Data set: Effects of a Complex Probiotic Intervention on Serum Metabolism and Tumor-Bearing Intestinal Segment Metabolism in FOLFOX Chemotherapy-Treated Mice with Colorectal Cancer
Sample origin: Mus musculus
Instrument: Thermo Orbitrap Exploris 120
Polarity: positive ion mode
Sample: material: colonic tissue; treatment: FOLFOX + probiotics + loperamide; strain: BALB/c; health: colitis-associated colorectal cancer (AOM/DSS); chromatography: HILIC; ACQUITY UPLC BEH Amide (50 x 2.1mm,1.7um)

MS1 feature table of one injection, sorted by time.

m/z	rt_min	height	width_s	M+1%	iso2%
264.040	3.72	1.4e6	3	-	-
347.109	3.72	1.4e6	3	-	-
225.207	3.72	1.3e6	30	14	-
220.019	3.72	7.4e5	3	-	-
369.091	3.72	7.1e5	3	-	-
220.066	3.72	5.6e5	3	-	-
326.108	3.72	4.4e5	2	-	-
282.050	3.72	3.5e5	3	-	-
360.124	3.72	3.2e5	3	-	-
398.203	3.72	2.6e5	7	-	-
241.049	3.72	2.4e5	3	-	-
400.194	3.72	2.2e5	5	-	-
416.225	3.73	1.0e6	3	-	-
275.134	3.73	6.5e5	3	-	-
449.127	3.73	5.6e5	2	-	-
348.090	3.73	5.6e5	5	-	-
302.146	3.73	5.0e5	3	-	-
490.262	3.73	2.8e5	3	-	-
521.283	3.73	2.2e5	5	-	-
159.076	3.74	2.5e6	5	-	-
429.062	3.74	1.7e6	3	-	-
214.059	3.74	1.5e6	4	-	-
195.003	3.74	1.3e6	3	-	-
453.101	3.74	1.1e6	3	-	-
276.001	3.74	8.0e5	3	-	-
587.351	3.74	4.5e5	3	-	-
451.044	3.74	4.4e5	3	-	-
598.097	3.74	3.9e5	3	-	-
403.230	3.74	3.7e5	5	-	-
620.080	3.74	3.5e5	3	-	-
172.083	3.74	3.3e5	3	-	-
517.775	3.74	3.2e5	3	-	-
388.195	3.74	2.9e5	3	-	-
253.129	3.74	2.6e5	7	-	-
534.255	3.74	2.5e5	3	-	-
273.166	3.74	2.4e5	4	-	-
431.260	3.74	2.2e5	5	-	-
107.065	3.75	2.9e6	3	-	-
375.198	3.75	2.3e6	3	-	-
318.166	3.75	1.4e6	3	31	-
